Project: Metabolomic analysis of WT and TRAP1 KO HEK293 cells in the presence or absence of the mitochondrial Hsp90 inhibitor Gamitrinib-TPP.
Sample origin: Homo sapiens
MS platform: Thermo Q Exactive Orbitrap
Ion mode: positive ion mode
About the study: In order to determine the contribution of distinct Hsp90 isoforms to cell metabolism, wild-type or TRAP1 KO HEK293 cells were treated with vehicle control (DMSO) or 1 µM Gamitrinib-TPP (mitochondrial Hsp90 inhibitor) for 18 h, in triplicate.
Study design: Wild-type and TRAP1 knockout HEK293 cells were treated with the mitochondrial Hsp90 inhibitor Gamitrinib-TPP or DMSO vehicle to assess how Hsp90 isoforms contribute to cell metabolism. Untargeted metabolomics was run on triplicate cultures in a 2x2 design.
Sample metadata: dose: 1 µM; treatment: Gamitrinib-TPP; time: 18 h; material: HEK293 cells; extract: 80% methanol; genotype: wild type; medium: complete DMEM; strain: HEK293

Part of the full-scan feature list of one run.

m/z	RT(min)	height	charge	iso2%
262.888	14.73	2.7e5	-	-
164.921	14.73	1.7e5	-	-
257.932	14.73	8.2e4	-	-
318.893	14.73	7.1e4	-	-
278.862	14.73	7.0e4	-	-
190.972	14.73	4.7e4	-	-
382.836	14.73	4.1e4	-	-
252.977	14.73	3.8e4	-	-
310.921	14.73	3.2e4	-	-
199.939	14.73	2.8e4	-	-
438.842	14.73	2.8e4	-	-
264.884	14.73	2.6e4	-	-
168.990	14.73	2.6e4	-	-
133.028	14.73	2.5e4	-	-
332.903	14.73	2.2e4	-	-
240.906	14.73	1.9e4	-	-
398.810	14.73	1.6e4	-	-
158.912	14.75	8.5e4	-	-
137.983	14.75	6.8e4	-	-
224.992	14.75	4.6e4	-	-
398.858	14.75	3.3e4	-	-
205.947	14.75	2.2e4	-	-
303.914	14.75	2.1e4	-	-
144.934	14.75	1.8e4	-	-
179.010	14.75	1.7e4	-	-
444.031	14.78	1.3e5	1	-
198.943	14.78	3.6e4	-	-
284.870	14.78	2.8e4	-	-
466.013	14.78	2.6e4	-	-
244.024	14.78	1.8e4	-	-
259.021	14.78	1.8e4	-	-
264.053	14.80	8.6e4	-	-
380.112	14.80	2.0e4	-	-
484.976	14.84	2.5e5	1	-
547.972	14.84	1.3e5	1	15
775.212	14.84	8.8e4	1	13
606.084	14.84	4.5e4	-	-
564.998	14.84	2.9e4	-	-
277.032	14.84	2.0e4	-	-
566.924	14.84	1.7e4	-	-
797.194	14.84	1.7e4	-	-
506.959	14.86	1.8e5	1	-
528.941	14.86	8.1e4	-	-
523.972	14.86	7.3e4	1	-
524.956	14.86	4.0e4	-	-
541.982	14.86	2.2e4	-	-
648.887	14.86	2.1e4	-	-
356.076	14.86	2.1e4	-	-
299.014	14.86	1.9e4	-	-
382.856	14.86	1.8e4	-	-
569.953	14.89	1.7e4	-	-
626.903	14.91	3.0e4	-	-
338.030	14.91	2.9e4	-	-
604.920	14.93	3.1e4	-	-
439.156	14.95	2.8e4	-	-
270.058	14.95	1.7e4	-	-
137.046	14.97	2.6e5	-	-
258.110	14.97	1.9e5	-	-
175.119	14.97	1.6e5	-	-
104.107	14.97	5.3e4	-	-
162.112	14.97	4.8e4	-	-
126.022	14.97	3.9e4	-	-
191.139	14.97	2.2e4	-	-
157.080	14.97	1.9e4	-	-
182.081	14.97	1.6e4	-	-
380.859	15.02	5.3e4	-	-
243.158	15.02	3.5e4	-	-
440.824	15.04	2.0e4	-	-
365.049	15.06	4.5e4	-	-
314.964	15.06	1.7e4	-	-
310.009	15.08	3.3e4	-	-
420.851	15.08	2.2e4	-	-
240.925	15.11	1.1e5	-	-
425.140	15.11	7.4e4	1	-
505.960	15.11	3.8e4	-	-
382.866	15.11	2.9e4	-	-
546.987	15.11	2.5e4	-	-
522.988	15.11	2.3e4	-	-
360.884	15.11	2.3e4	-	-
505.976	15.13	5.3e4	-	-
447.122	15.13	2.4e4	-	-
483.992	15.15	2.7e5	1	4
112.051	15.19	6.0e4	-	-
527.957	15.19	1.7e4	-	-
115.087	15.21	1.2e5	-	-
297.007	15.21	3.1e4	-	-
193.002	15.21	2.6e4	-	-
354.007	15.21	2.4e4	-	-
316.051	15.24	9.6e4	1	14
215.016	15.24	7.5e4	-	-
297.057	15.24	4.3e4	-	-
223.082	15.24	3.0e4	-	-
275.025	15.24	2.4e4	-	-
258.980	15.24	2.3e4	-	-
334.975	15.24	1.7e4	-	-
236.998	15.26	1.7e5	1	-
411.124	15.28	3.5e4	-	-
252.972	15.28	2.4e4	-	-
316.866	15.28	2.3e4	-	-
360.069	15.28	1.9e4	-	-
